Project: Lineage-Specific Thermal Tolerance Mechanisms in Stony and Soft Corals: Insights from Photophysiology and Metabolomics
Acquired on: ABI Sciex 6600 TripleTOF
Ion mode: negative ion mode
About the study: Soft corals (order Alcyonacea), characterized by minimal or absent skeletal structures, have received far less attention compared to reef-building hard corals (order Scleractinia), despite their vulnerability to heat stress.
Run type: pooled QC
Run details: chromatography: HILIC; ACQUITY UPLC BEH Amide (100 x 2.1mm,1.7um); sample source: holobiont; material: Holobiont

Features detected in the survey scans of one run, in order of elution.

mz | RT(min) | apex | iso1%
277.083 | 0.53 | 1.3e7 | -
279.062 | 0.53 | 1.3e7 | -
216.078 | 0.53 | 1.1e7 | -
285.063 | 0.53 | 8.0e6 | -
702.227 | 0.53 | 6.0e6 | -
244.073 | 0.53 | 5.8e6 | -
125.991 | 0.54 | 1.3e7 | -
124.985 | 0.54 | 1.2e7 | -
126.996 | 0.54 | 1.2e7 | -
79.957 | 0.54 | 1.2e7 | -
464.168 | 0.54 | 1.0e7 | -
248.068 | 0.54 | 1.0e7 | -
647.185 | 0.54 | 8.7e6 | -
610.190 | 0.54 | 7.7e6 | -
634.214 | 0.54 | 4.9e6 | -
124.984 | 0.54 | 4.1e6 | -
410.120 | 0.54 | 2.7e6 | -
556.255 | 0.55 | 1.3e7 | 38
348.120 | 0.55 | 1.3e7 | -
428.244 | 0.55 | 1.1e7 | -
408.141 | 0.55 | 1.0e7 | -
661.204 | 0.55 | 1.0e7 | -
508.158 | 0.55 | 9.6e6 | -
204.078 | 0.55 | 8.4e6 | -
161.036 | 0.55 | 8.3e6 | -
87.009 | 0.55 | 8.1e6 | -
260.077 | 0.55 | 6.4e6 | -
472.234 | 0.55 | 5.7e6 | -
775.235 | 0.55 | 5.5e6 | -
366.094 | 0.55 | 5.5e6 | -
99.009 | 0.55 | 5.2e6 | -
204.067 | 0.55 | 4.5e6 | -
194.997 | 0.55 | 3.4e6 | -
614.261 | 0.56 | 1.5e7 | 29
155.002 | 0.56 | 1.3e7 | -
207.012 | 0.56 | 1.3e7 | -
276.063 | 0.56 | 1.1e7 | -
514.182 | 0.56 | 1.0e7 | -
487.148 | 0.56 | 8.0e6 | -
164.035 | 0.56 | 6.6e6 | -
203.046 | 0.56 | 6.1e6 | -
536.154 | 0.56 | 5.4e6 | -
629.272 | 0.56 | 5.1e6 | -
289.083 | 0.56 | 2.6e6 | -
259.073 | 0.56 | 2.3e6 | -
349.104 | 0.57 | 1.4e7 | -
219.041 | 0.57 | 1.3e7 | -
217.062 | 0.57 | 1.2e7 | -
269.078 | 0.57 | 1.2e7 | -
635.221 | 0.57 | 1.2e7 | -
309.110 | 0.57 | 1.1e7 | -
577.180 | 0.57 | 1.0e7 | -
112.972 | 0.57 | 9.9e6 | -
420.105 | 0.57 | 9.8e6 | -
197.057 | 0.57 | 9.3e6 | -
697.298 | 0.57 | 9.2e6 | -
352.071 | 0.57 | 7.9e6 | -
236.057 | 0.57 | 7.7e6 | -
432.105 | 0.57 | 7.6e6 | -
316.057 | 0.57 | 7.6e6 | -
166.070 | 0.57 | 7.5e6 | -
494.179 | 0.57 | 7.1e6 | -
600.245 | 0.57 | 5.9e6 | -
531.138 | 0.57 | 5.5e6 | -
600.431 | 0.57 | 5.3e6 | -
335.089 | 0.57 | 4.7e6 | -
616.191 | 0.57 | 4.5e6 | -
198.077 | 0.57 | 3.5e6 | -
288.063 | 0.57 | 3.4e6 | -
180.024 | 0.57 | 2.9e6 | -
618.477 | 0.58 | 1.5e7 | -
413.120 | 0.58 | 1.1e7 | -
235.137 | 0.58 | 9.9e6 | -
836.545 | 0.58 | 9.5e6 | 54
199.073 | 0.58 | 9.2e6 | -
544.256 | 0.58 | 9.1e6 | -
514.245 | 0.58 | 8.8e6 | -
208.062 | 0.58 | 8.4e6 | -
290.078 | 0.58 | 6.9e6 | -
190.051 | 0.58 | 6.5e6 | -
906.326 | 0.58 | 5.9e6 | -
291.062 | 0.58 | 5.9e6 | -
186.971 | 0.58 | 5.4e6 | -
218.094 | 0.58 | 5.0e6 | -
355.115 | 0.58 | 4.8e6 | -
256.083 | 0.58 | 4.8e6 | -
444.239 | 0.58 | 4.7e6 | -
374.099 | 0.58 | 4.4e6 | -
128.035 | 0.58 | 4.4e6 | -
542.240 | 0.58 | 3.7e6 | -
120.045 | 0.58 | 3.6e6 | -
176.035 | 0.58 | 3.5e6 | -
525.172 | 0.60 | 1.1e7 | 27
379.983 | 0.60 | 1.1e7 | -
163.015 | 0.60 | 7.6e6 | -
232.062 | 0.60 | 7.1e6 | -
239.031 | 0.60 | 7.0e6 | -
201.067 | 0.60 | 6.2e6 | -
123.020 | 0.60 | 4.6e6 | -
607.424 | 0.60 | 3.5e6 | -
558.235 | 0.61 | 1.3e7 | -
591.134 | 0.61 | 5.2e6 | -
775.540 | 0.62 | 5.8e6 | -
422.157 | 0.62 | 3.9e6 | -
313.104 | 0.63 | 1.4e7 | -
238.084 | 0.63 | 1.0e7 | -
236.990 | 0.63 | 9.1e6 | -
937.515 | 0.63 | 8.7e6 | 44
781.279 | 0.63 | 8.3e6 | -
244.083 | 0.63 | 6.7e6 | -
451.011 | 0.63 | 6.5e6 | -
236.024 | 0.63 | 5.1e6 | -
324.109 | 0.63 | 4.9e6 | -
450.013 | 0.63 | 4.9e6 | -
589.216 | 0.63 | 4.7e6 | -
464.132 | 0.63 | 4.0e6 | -
118.030 | 0.63 | 3.5e6 | -
500.229 | 0.63 | 3.1e6 | -
865.514 | 0.64 | 7.8e6 | -
437.120 | 0.64 | 6.9e6 | -
839.499 | 0.64 | 5.6e6 | -
322.104 | 0.64 | 5.0e6 | -
559.238 | 0.64 | 4.3e6 | -
281.285 | 0.64 | 4.3e6 | -
530.240 | 0.64 | 3.6e6 | -
200.056 | 0.64 | 3.5e6 | -
791.499 | 0.65 | 1.5e7 | -
464.168 | 0.65 | 1.5e7 | -
418.264 | 0.65 | 1.4e7 | -
477.127 | 0.65 | 1.4e7 | -
489.310 | 0.65 | 1.3e7 | -
317.089 | 0.65 | 1.3e7 | -
429.278 | 0.65 | 1.3e7 | -
171.066 | 0.65 | 1.3e7 | -
171.012 | 0.65 | 1.2e7 | -
274.093 | 0.65 | 1.1e7 | -
271.048 | 0.65 | 1.1e7 | -
434.258 | 0.65 | 1.1e7 | -
525.082 | 0.65 | 1.1e7 | -
295.130 | 0.65 | 1.1e7 | -
137.996 | 0.65 | 1.1e7 | -
256.046 | 0.65 | 9.9e6 | -
351.221 | 0.65 | 9.1e6 | -
111.009 | 0.65 | 9.1e6 | -
445.309 | 0.65 | 9.0e6 | -
337.206 | 0.65 | 8.5e6 | -
392.146 | 0.65 | 8.2e6 | -
295.301 | 0.65 | 7.4e6 | -
111.045 | 0.65 | 7.3e6 | -
171.041 | 0.65 | 7.1e6 | -
338.056 | 0.65 | 6.7e6 | -
282.062 | 0.65 | 6.4e6 | -
634.472 | 0.65 | 6.3e6 | -
174.020 | 0.65 | 6.2e6 | -
294.132 | 0.65 | 6.1e6 | -
547.352 | 0.65 | 5.9e6 | -
188.047 | 0.65 | 5.8e6 | -
143.025 | 0.65 | 5.3e6 | -
195.050 | 0.65 | 5.2e6 | -
841.514 | 0.65 | 5.0e6 | -
255.063 | 0.65 | 4.9e6 | -
262.083 | 0.65 | 4.5e6 | -
100.816 | 0.65 | 4.5e6 | -
381.094 | 0.65 | 3.8e6 | -
245.066 | 0.65 | 2.9e6 | -
496.158 | 0.65 | 2.7e6 | -
603.341 | 0.66 | 1.5e7 | -
539.290 | 0.66 | 1.5e7 | -
437.304 | 0.66 | 1.4e7 | -
386.110 | 0.66 | 1.3e7 | -
505.341 | 0.66 | 1.2e7 | -
510.173 | 0.66 | 1.1e7 | -
315.197 | 0.66 | 8.1e6 | -
505.203 | 0.66 | 8.0e6 | -
393.301 | 0.66 | 7.8e6 | -
370.114 | 0.66 | 7.4e6 | -
299.089 | 0.66 | 7.3e6 | -
696.510 | 0.66 | 7.1e6 | -
225.186 | 0.66 | 6.9e6 | -
325.104 | 0.66 | 6.6e6 | -
185.046 | 0.66 | 6.0e6 | -
450.151 | 0.66 | 5.8e6 | -
480.381 | 0.66 | 5.5e6 | -
329.249 | 0.66 | 5.4e6 | -
291.197 | 0.66 | 5.3e6 | -
767.263 | 0.66 | 5.3e6 | -
356.135 | 0.66 | 5.0e6 | -
414.229 | 0.66 | 4.9e6 | -
169.051 | 0.66 | 4.5e6 | -
395.110 | 0.66 | 4.4e6 | -
293.212 | 0.66 | 4.3e6 | -
789.484 | 0.66 | 4.3e6 | -
656.230 | 0.66 | 3.9e6 | -
162.020 | 0.66 | 3.7e6 | -
305.078 | 0.66 | 3.5e6 | -
222.041 | 0.66 | 3.5e6 | -
357.280 | 0.67 | 1.4e7 | 38
273.186 | 0.67 | 1.4e7 | -
680.514 | 0.67 | 1.3e7 | 54
819.530 | 0.67 | 1.1e7 | -
365.270 | 0.67 | 8.7e6 | -
635.220 | 0.67 | 7.0e6 | -
148.040 | 0.67 | 6.4e6 | -
196.025 | 0.67 | 3.4e6 | -
142.027 | 0.67 | 3.1e6 | -
215.056 | 0.68 | 1.4e7 | -
91.030 | 0.68 | 1.0e7 | -
269.024 | 0.68 | 7.0e6 | -
135.020 | 0.68 | 6.6e6 | -
321.110 | 0.68 | 6.0e6 | -
237.088 | 0.68 | 5.5e6 | -
126.905 | 0.68 | 4.5e6 | -
750.553 | 0.69 | 1.1e7 | 44
313.014 | 0.69 | 9.9e6 | -
196.910 | 0.69 | 9.8e6 | -
165.092 | 0.69 | 8.6e6 | -
99.020 | 0.69 | 6.4e6 | -
87.020 | 0.69 | 5.8e6 | -
736.537 | 0.69 | 5.2e6 | -
393.131 | 0.69 | 3.5e6 | -
303.099 | 0.69 | 3.0e6 | -
95.025 | 0.69 | 2.0e6 | -
112.004 | 0.71 | 1.5e7 | -
155.035 | 0.71 | 1.3e7 | -
201.040 | 0.71 | 9.7e6 | -
332.268 | 0.71 | 5.3e6 | -
253.029 | 0.71 | 4.3e6 | -
240.051 | 0.71 | 4.2e6 | -
180.981 | 0.71 | 3.8e6 | -
82.030 | 0.71 | 2.8e6 | -
86.008 | 0.71 | 2.1e6 | -
147.020 | 0.72 | 7.9e6 | -
215.002 | 0.72 | 4.9e6 | -
187.025 | 0.72 | 2.7e6 | -
225.077 | 0.72 | 2.0e6 | -
297.280 | 0.72 | 1.6e6 | -
183.030 | 0.73 | 8.0e6 | -
79.030 | 0.73 | 7.8e6 | -
122.976 | 0.73 | 6.8e6 | -
230.997 | 0.73 | 2.2e6 | -
149.987 | 0.74 | 1.3e7 | -
258.050 | 0.74 | 4.7e6 | -
441.103 | 0.74 | 3.6e6 | -
223.061 | 0.74 | 3.3e6 | -
133.992 | 0.74 | 3.0e6 | -
308.982 | 0.74 | 2.5e6 | -
78.035 | 0.74 | 2.5e6 | -
241.072 | 0.74 | 2.3e6 | -
146.000 | 0.74 | 1.8e6 | -
136.999 | 0.74 | 1.4e6 | -
274.093 | 0.75 | 8.0e6 | -
546.112 | 0.75 | 6.9e6 | -
129.056 | 0.75 | 5.8e6 | -
257.228 | 0.75 | 2.4e6 | -
380.985 | 0.75 | 2.4e6 | -
149.012 | 0.75 | 1.9e6 | -
125.044 | 0.75 | 1.7e6 | -
285.073 | 0.76 | 9.0e6 | -
370.114 | 0.76 | 7.4e6 | -
121.017 | 0.76 | 5.3e6 | -
267.233 | 0.76 | 4.1e6 | -
175.015 | 0.76 | 3.0e6 | -
75.009 | 0.76 | 2.7e6 | -
547.107 | 0.77 | 1.4e7 | 26
203.083 | 0.77 | 9.9e6 | -
141.019 | 0.77 | 7.1e6 | -
148.004 | 0.77 | 6.2e6 | -
200.020 | 0.77 | 5.4e6 | -
269.249 | 0.77 | 4.6e6 | -
589.215 | 0.77 | 3.8e6 | -
125.012 | 0.77 | 3.5e6 | -
109.041 | 0.77 | 1.7e6 | -
380.111 | 0.77 | 1.7e6 | -
221.057 | 0.78 | 1.2e7 | -
125.024 | 0.78 | 1.0e7 | -
386.109 | 0.78 | 9.5e6 | 17
411.312 | 0.78 | 6.4e6 | -
392.146 | 0.78 | 6.4e6 | -
414.229 | 0.78 | 3.6e6 | -
71.014 | 0.78 | 3.3e6 | -
449.087 | 0.78 | 2.8e6 | -
596.210 | 0.78 | 2.7e6 | -
191.083 | 0.78 | 2.2e6 | -
245.013 | 0.78 | 2.1e6 | -
102.010 | 0.78 | 2.1e6 | -
321.109 | 0.78 | 1.9e6 | -
532.096 | 0.78 | 1.9e6 | -
136.948 | 0.78 | 1.7e6 | -
118.041 | 0.78 | 1.5e6 | -
94.005 | 0.78 | 1.4e6 | -
470.255 | 0.78 | 1.2e6 | -
168.030 | 0.79 | 1.3e7 | -
143.035 | 0.79 | 1.1e7 | -
150.922 | 0.79 | 1.1e7 | -
148.924 | 0.79 | 1.1e7 | -
103.015 | 0.79 | 8.7e6 | -
93.009 | 0.79 | 7.5e6 | -
134.000 | 0.79 | 5.7e6 | -
196.038 | 0.79 | 5.6e6 | -
115.040 | 0.79 | 3.5e6 | -
266.042 | 0.79 | 2.8e6 | -
265.047 | 0.79 | 2.7e6 | -
307.192 | 0.79 | 2.1e6 | -
119.025 | 0.79 | 2.0e6 | -
179.071 | 0.79 | 1.7e6 | -
821.544 | 0.79 | 1.7e6 | -
311.223 | 0.79 | 1.5e6 | -
112.999 | 0.79 | 1.4e6 | -
492.164 | 0.79 | 1.3e6 | -
464.168 | 0.80 | 1.4e7 | 21
113.024 | 0.80 | 8.1e6 | -
326.063 | 0.80 | 7.6e6 | -
1069.556 | 0.80 | 6.1e6 | 66
106.041 | 0.80 | 6.1e6 | -
445.309 | 0.80 | 5.5e6 | -
533.091 | 0.80 | 4.1e6 | 33
645.353 | 0.80 | 3.7e6 | -
309.207 | 0.80 | 3.6e6 | -
494.117 | 0.80 | 3.3e6 | -
171.030 | 0.80 | 3.0e6 | -
245.067 | 0.80 | 2.8e6 | -
83.014 | 0.80 | 2.8e6 | -
115.030 | 0.80 | 2.4e6 | -
299.202 | 0.80 | 2.3e6 | -
276.047 | 0.80 | 2.1e6 | -
295.301 | 0.80 | 2.0e6 | -
181.015 | 0.80 | 2.0e6 | -
283.057 | 0.80 | 1.9e6 | -
157.026 | 0.80 | 1.6e6 | -
114.934 | 0.80 | 1.5e6 | -
117.046 | 0.80 | 1.3e6 | -
169.087 | 0.80 | 1.2e6 | -
296.078 | 0.81 | 1.1e7 | 15
142.051 | 0.81 | 1.0e7 | -
196.061 | 0.81 | 9.0e6 | -
153.031 | 0.81 | 3.5e6 | -
631.338 | 0.81 | 2.4e6 | -
205.160 | 0.81 | 2.3e6 | -
137.024 | 0.81 | 1.3e6 | -
104.025 | 0.81 | 1.3e6 | -
768.483 | 0.81 | 1.3e6 | -
635.222 | 0.81 | 1.1e6 | -
247.170 | 0.83 | 5.6e6 | -
429.277 | 0.83 | 4.6e6 | -
310.068 | 0.83 | 4.1e6 | -
373.275 | 0.83 | 4.0e6 | -
810.480 | 0.83 | 3.5e6 | -
829.512 | 0.83 | 3.4e6 | -
139.051 | 0.83 | 3.4e6 | -
274.003 | 0.83 | 2.9e6 | -
345.243 | 0.83 | 2.3e6 | -
813.488 | 0.83 | 1.8e6 | -
281.285 | 0.83 | 1.8e6 | -
129.019 | 0.83 | 1.6e6 | -
189.006 | 0.83 | 1.1e6 | -
135.012 | 0.84 | 1.1e7 | 17
207.045 | 0.84 | 1.1e7 | -
261.062 | 0.84 | 7.0e6 | -
503.187 | 0.84 | 6.8e6 | 24
248.080 | 0.84 | 6.8e6 | -
841.513 | 0.84 | 4.5e6 | 49
839.499 | 0.84 | 4.4e6 | 42
375.291 | 0.84 | 3.8e6 | -
437.120 | 0.84 | 2.3e6 | -
415.180 | 0.84 | 1.8e6 | -
109.030 | 0.84 | 1.7e6 | -
450.152 | 0.84 | 1.6e6 | -
427.262 | 0.84 | 1.6e6 | -
241.047 | 0.84 | 1.2e6 | -
617.321 | 0.85 | 1.3e7 | 44
441.322 | 0.85 | 1.2e7 | -
392.248 | 0.85 | 9.4e6 | 23
229.196 | 0.85 | 8.6e6 | -
315.197 | 0.85 | 6.9e6 | -
418.263 | 0.85 | 5.4e6 | -
401.246 | 0.85 | 4.6e6 | -
338.055 | 0.85 | 4.2e6 | -
353.233 | 0.85 | 3.4e6 | -
240.051 | 0.85 | 3.4e6 | -
100.999 | 0.85 | 2.8e6 | -
334.105 | 0.85 | 2.3e6 | -
161.046 | 0.85 | 2.2e6 | -
439.180 | 0.85 | 2.2e6 | -
223.049 | 0.85 | 2.0e6 | -
485.142 | 0.85 | 1.9e6 | -
309.109 | 0.85 | 1.8e6 | -
122.036 | 0.85 | 1.8e6 | -
737.452 | 0.85 | 1.6e6 | -
592.325 | 0.85 | 1.5e6 | -
174.020 | 0.85 | 1.5e6 | -
452.255 | 0.85 | 1.4e6 | -
234.125 | 0.85 | 1.4e6 | -
158.047 | 0.85 | 1.2e6 | -
184.025 | 0.86 | 1.0e7 | -
375.231 | 0.86 | 9.2e6 | 19
333.207 | 0.86 | 6.9e6 | -
393.301 | 0.86 | 6.2e6 | 36
299.089 | 0.86 | 5.9e6 | -
601.326 | 0.86 | 3.8e6 | -
347.260 | 0.86 | 3.2e6 | -
